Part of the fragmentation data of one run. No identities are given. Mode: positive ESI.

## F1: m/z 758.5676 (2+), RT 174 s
60.8368	109
61.7590	97
71.0734	95
78.3585	122
84.6911	102
86.0970	347
88.4607	128
98.9843	151
124.9994	220
184.0730	999
302.9745	102
462.1521	89
629.0824	88
758.5737	451

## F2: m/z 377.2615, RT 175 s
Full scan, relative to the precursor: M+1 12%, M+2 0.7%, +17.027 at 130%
57.0705	152
60.0618	151
61.8935	235
69.8961	157
133.9993	123
135.9426	146
209.7710	159
377.2619	999

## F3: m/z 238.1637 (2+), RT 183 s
67.0547	46
89.0391	33
115.0549	39
116.0622	39
125.0153	999
128.0620	44
129.0699	43
152.0260	58
163.0313	64
165.0099	32
179.0621	279
207.0569	433
213.5404	52
220.0885	382

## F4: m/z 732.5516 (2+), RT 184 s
56.9868	148
60.4472	173
62.2202	213
78.3581	171
84.6869	161
86.0969	490
87.9456	147
88.4617	143
98.9843	171
124.9997	265
184.0731	999
574.7960	172
693.5209	166
732.5490	631

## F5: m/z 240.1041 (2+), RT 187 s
67.0548	39
78.3589	35
115.0542	33
116.0618	42
127.0123	999
128.0620	66
154.0235	60
165.0275	77
167.0067	41
181.0589	291
191.0425	34
209.0537	443
213.4782	43
222.0854	376

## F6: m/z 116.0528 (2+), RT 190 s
57.0705	999
58.0667	256
59.9911	722
60.8361	254
60.9664	266
62.2193	262
62.7325	232
69.8698	239
69.8962	328
78.3609	437
84.6875	357
88.4620	472
100.6502	357
133.9985	295

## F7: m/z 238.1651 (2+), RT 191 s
67.0547	48
78.3574	44
88.4607	41
116.0623	39
125.0153	999
128.0623	52
129.0697	45
152.0259	58
157.2602	40
163.0315	56
179.0622	304
207.0567	431
210.9656	287
220.0883	369

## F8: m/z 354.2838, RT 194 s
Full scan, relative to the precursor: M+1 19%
53.8927	77
56.0530	83
59.9356	103
69.8942	124
112.0772	80
133.9982	104
210.2051	999
210.2296	144
302.3582	79
302.9773	142

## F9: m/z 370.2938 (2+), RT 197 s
59.9335	355
61.3627	360
61.4940	422
61.7609	293
62.2192	370
62.5694	513
69.8933	430
76.1385	306
84.6871	480
85.0289	676
88.4620	334
100.6481	400
115.5375	328
370.2939	999

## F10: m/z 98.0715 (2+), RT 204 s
54.0345	436
55.9376	330
57.0455	392
60.0620	342
61.4949	373
69.8938	356
69.9197	321
78.3570	395
81.0452	892
84.6845	336
84.6895	333
98.0714	999
100.6483	377
115.5360	335

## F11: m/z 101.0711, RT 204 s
58.6797	405
59.0609	999
59.4275	477
60.4484	418
61.2951	357
62.2192	477
62.7297	342
63.1162	393
63.5334	358
64.8027	358
69.8933	325
78.3270	360
78.3573	443
84.6882	614

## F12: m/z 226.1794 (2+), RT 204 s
55.0549	460
57.0706	216
62.2186	186
69.0702	252
78.3592	234
81.0704	314
83.0857	309
84.6882	194
95.0859	302
163.1477	283
180.1744	587
198.1844	204
214.1836	556
226.1796	999

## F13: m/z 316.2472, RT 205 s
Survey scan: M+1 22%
58.0055	332
64.0910	299
64.9472	347
69.8944	469
77.9965	240
83.0031	257
85.0289	759
93.8766	235
184.0259	273
214.7772	473
214.7997	999
259.2682	263
302.9327	253
316.2472	418

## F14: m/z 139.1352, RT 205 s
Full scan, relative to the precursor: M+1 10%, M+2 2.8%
59.9345	230
64.0921	188
76.9739	178
96.0813	999
133.9972	198

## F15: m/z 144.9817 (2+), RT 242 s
61.4940	122
62.2183	154
62.4329	169
62.9296	973
63.8114	164
69.8949	139
76.5045	113
78.3289	127
78.3598	148
84.6854	149
88.4602	115
89.7867	122
100.6476	134
121.9661	999

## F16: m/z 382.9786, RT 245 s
60.9671	97
69.8920	159
113.9814	102
133.9982	128
187.1504	139
198.9258	94
211.1417	999
366.3539	109
382.9780	177

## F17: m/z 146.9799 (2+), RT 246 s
59.3020	389
62.2188	424
62.7319	383
63.9527	370
64.9279	999
66.2605	406
69.0342	846
69.8673	460
78.3593	617
84.6892	516
88.4624	499
115.5393	506
123.9644	840
134.0003	600

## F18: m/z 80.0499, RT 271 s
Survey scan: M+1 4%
60.9665	71
69.8970	50
75.0170	35
80.0500	999

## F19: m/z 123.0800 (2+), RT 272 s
53.0392	65
78.0342	42
80.0500	999
96.0448	306
106.0290	32

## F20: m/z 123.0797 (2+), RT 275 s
53.0393	67
78.0343	31
80.0500	999
96.0448	268
106.0288	36

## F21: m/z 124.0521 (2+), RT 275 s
53.0393	30
54.0427	65
79.0377	23
80.0500	287
81.0533	999
96.0447	85
97.0481	308
107.0322	35

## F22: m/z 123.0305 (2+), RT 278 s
53.0393	49
78.0344	31
80.0500	999
96.0448	258
106.0289	32

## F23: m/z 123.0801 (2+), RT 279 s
53.0392	70
78.0345	31
80.0500	999
96.0448	292
106.0291	36

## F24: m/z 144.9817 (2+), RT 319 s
60.8360	141
62.2199	146
62.9297	999
65.0904	94
69.8941	136
78.3592	123
84.6872	143
88.4011	113
88.4612	121
100.6498	129
100.8806	111
115.5422	132
121.9662	991
157.2681	95

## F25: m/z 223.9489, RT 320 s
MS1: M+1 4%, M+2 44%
62.9296	46
69.8945	47
72.9987	47
88.0220	762
113.9146	30
134.0002	49
200.9334	999
213.9261	81
213.9501	72
223.9491	90

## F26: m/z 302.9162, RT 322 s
52.9844	73
60.0612	112
60.9675	102
69.8938	138
72.9984	137
78.9506	83
88.0220	999
108.0758	85
158.9789	88
162.9464	91
201.9411	118
212.2203	600
269.0108	87

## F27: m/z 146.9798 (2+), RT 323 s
56.4003	225
59.8059	222
61.2284	258
62.1625	258
62.2192	351
62.7041	218
63.1157	233
63.8115	266
64.9279	999
69.0340	746
76.5050	224
78.3594	309
84.6876	352
123.9643	724

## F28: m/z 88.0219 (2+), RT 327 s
56.0501	151
60.4466	27
61.0113	29
62.1606	25
62.7315	23
62.9787	29
69.8953	22
71.9909	64
72.9986	536
78.3607	29
84.6863	29
84.6912	26
88.0220	999
100.6513	27

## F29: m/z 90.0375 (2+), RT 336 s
59.0516	61
60.4471	96
61.2313	63
61.7592	102
63.5325	65
64.8015	60
69.8946	67
73.8204	62
74.9947	66
78.3601	104
83.1618	63
84.6886	94
88.4623	61
90.0376	999

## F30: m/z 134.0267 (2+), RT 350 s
51.2566	66
58.9957	274
61.7610	90
62.0974	94
62.2192	131
62.5682	102
69.8949	115
78.3587	97
84.6877	114
85.6100	68
88.0220	999
88.4584	74
88.4642	87
100.6507	67

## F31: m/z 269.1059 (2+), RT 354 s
57.0342	28
62.2197	20
84.6879	20
119.0354	43
120.0388	39
136.0617	999
137.0662	854
138.0486	31
214.8835	23
269.1062	401

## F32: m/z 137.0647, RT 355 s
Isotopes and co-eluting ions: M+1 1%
55.0616	88
59.9576	93
69.8939	103
112.9843	88
115.8604	87
134.0002	165
137.0660	999

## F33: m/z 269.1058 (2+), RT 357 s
55.0184	22
57.0342	31
119.0354	25
120.0385	30
136.0616	999
137.0661	824
138.0485	30
213.3354	42
269.1062	369

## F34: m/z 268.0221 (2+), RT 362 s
57.0341	22
119.0354	29
136.0616	999
137.0460	27

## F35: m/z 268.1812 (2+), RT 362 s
119.0351	32
136.0616	999
137.0455	22
212.8465	23
212.8713	26

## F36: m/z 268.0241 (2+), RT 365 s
119.0353	34
136.0616	999
137.0459	31
212.8549	24

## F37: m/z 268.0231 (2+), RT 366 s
119.0354	44
136.0616	999
137.0455	28
212.8553	23

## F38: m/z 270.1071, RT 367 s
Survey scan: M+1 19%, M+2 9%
57.0518	25
60.9674	38
69.8950	42
71.0135	24
119.0355	27
136.0617	999
137.0661	272
138.0604	28
138.0688	81
182.0019	25
187.1565	38
212.8210	169
220.1464	25
270.1082	265

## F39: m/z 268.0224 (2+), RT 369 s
119.0354	37
136.0616	999
137.0455	28

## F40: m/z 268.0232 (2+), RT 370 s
57.0342	22
119.0353	36
136.0616	999
137.0456	39
212.8672	27

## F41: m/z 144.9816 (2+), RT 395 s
59.3000	107
59.3029	128
62.2224	137
62.9297	897
63.2539	165
65.8189	110
69.8933	107
78.3594	167
81.5190	102
83.7897	128
84.6910	138
88.4575	118
121.9662	999
133.9935	105

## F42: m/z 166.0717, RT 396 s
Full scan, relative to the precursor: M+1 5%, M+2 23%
60.9683	48
69.8961	46
83.9993	54
142.0614	43
166.0722	999

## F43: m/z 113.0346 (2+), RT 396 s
61.1004	66
61.8943	69
62.2212	68
62.2984	56
62.5672	57
62.8411	60
69.8947	65
70.0293	955
78.3274	61
84.6914	92
88.4590	66
95.0244	74
96.0084	507
113.0347	999

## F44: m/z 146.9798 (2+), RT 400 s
60.3184	220
61.7601	250
62.2209	432
63.0466	314
63.2551	297
64.9279	837
69.0340	286
69.8944	249
78.3278	230
78.3599	309
82.7410	250
84.6882	335
123.9645	999
157.2625	245

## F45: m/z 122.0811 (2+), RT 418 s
56.0503	999
57.2228	457
57.7029	409
62.2216	443
62.7059	489
62.9791	436
66.1123	566
77.0583	408
78.3580	569
84.6933	462
88.4611	511
104.0705	589
122.0813	420
133.9993	557

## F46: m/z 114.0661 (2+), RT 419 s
59.3016	44
62.1628	50
62.2216	47
63.3934	31
69.0703	59
69.8957	39
72.0449	44
78.3626	51
79.0549	38
84.6896	43
86.0718	138
88.4616	34
104.0823	49
114.0664	999

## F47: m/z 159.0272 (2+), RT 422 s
58.3097	345
60.7076	263
60.8352	290
60.8381	341
61.6265	466
62.2197	432
62.9793	257
78.3609	375
78.3899	267
84.6882	410
89.3190	301
134.0009	271
157.2654	298
159.0273	999

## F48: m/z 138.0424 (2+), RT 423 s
55.0299	356
56.0331	306
63.2538	162
68.0333	195
78.3600	206
82.0403	239
83.0435	242
84.6857	216
95.0437	470
100.6492	208
110.0352	410
111.0320	215
111.0386	999
120.0395	921

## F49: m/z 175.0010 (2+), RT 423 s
56.3997	727
62.0976	600
62.2188	717
62.5682	679
62.7070	627
64.2320	588
69.8943	999
78.3593	979
84.6893	648
85.7873	586
88.4601	940
114.2437	566
127.5493	584
133.9995	652

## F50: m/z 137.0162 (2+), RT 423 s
55.0298	420
57.2238	62
61.4935	57
62.2976	57
62.5683	100
67.0298	137
78.3590	90
82.0404	368
83.3693	60
84.6873	90
94.0405	628
110.0351	999
112.0507	100
119.0353	777

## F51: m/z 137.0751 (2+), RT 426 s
55.0297	328
62.2216	62
67.0298	157
69.8955	67
78.3592	105
82.0406	299
86.8212	66
88.4579	61
92.0247	92
94.0403	583
110.0352	999
112.0507	81
115.5389	64
119.0353	806

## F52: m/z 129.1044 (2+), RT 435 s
57.0526	40
62.2195	41
63.2549	28
63.8096	33
78.3598	44
83.7891	27
84.6880	38
88.4595	34
98.0779	103
100.0937	94
101.0695	141
111.0813	621
115.5413	32
129.1046	999

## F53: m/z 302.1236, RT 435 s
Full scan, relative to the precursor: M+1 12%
58.9275	342
64.0904	339
65.0910	435
67.9207	355
96.9725	362
133.9991	604
137.0459	593
187.1480	356
216.9999	999

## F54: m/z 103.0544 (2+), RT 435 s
51.0238	77
53.0393	175
60.2541	70
60.7067	72
62.2199	67
63.2522	66
63.6714	89
69.8939	85
78.3613	74
84.6895	75
95.0495	699
103.0545	999
105.0451	214
115.5409	69

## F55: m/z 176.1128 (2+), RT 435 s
61.8936	26
85.0745	32
98.0779	20
100.0937	22
101.0696	26
111.0812	192
129.1046	999
140.0793	29
176.1127	50

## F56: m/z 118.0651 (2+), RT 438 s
59.9344	362
60.4478	377
60.9675	374
61.6272	434
62.2187	446
62.7726	378
64.2339	368
64.5163	390
69.8938	361
78.3616	402
84.6863	557
95.0497	999
100.6470	405
118.0652	748

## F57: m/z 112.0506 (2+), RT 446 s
60.7074	26
60.9688	28
61.8944	28
62.2202	31
68.0139	34
69.0453	164
69.8951	35
78.3603	51
88.3996	29
88.4619	31
94.0400	36
95.0244	338
100.6504	28
112.0508	999

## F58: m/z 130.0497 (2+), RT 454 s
56.0501	124
57.0705	225
59.0520	39
60.4471	43
62.0975	45
62.2197	67
63.5324	50
64.8039	41
74.0969	128
84.0449	999
84.6868	58
88.4584	55
100.6473	43
130.0504	74

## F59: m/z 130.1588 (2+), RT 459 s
57.0706	565
61.2289	166
62.2201	199
63.8103	213
66.8570	148
74.0970	511
78.3602	254
83.5819	149
84.0448	357
84.6865	216
88.4599	220
91.6885	182
130.1591	999
133.9968	190

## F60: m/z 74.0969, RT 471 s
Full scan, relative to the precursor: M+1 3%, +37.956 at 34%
54.3397	63
56.6140	63
57.0455	71
60.7057	62
62.0980	89
62.2221	82
62.5667	118
62.7303	91
69.8678	61
74.0970	999

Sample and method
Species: Mus musculus
Acquired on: Thermo Q Exactive Orbitrap
Study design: Mouse pups with oxygen-induced retinopathy were given L-serine or vehicle by intraperitoneal injection from postnatal day 12 to 16. Retinas were collected at postnatal day 17 for metabolomics to test how serine supplementation changes retinal metabolism.
Sample: time: postnatal day 17; treatment: L-serine; health: oxygen-induced retinopathy; dose: 0.6 ug/g body weight; strain: C57BL/6J; material: retina
Study: Exogenous L-serine supply protects against retinopathy of prematurity in a murine model
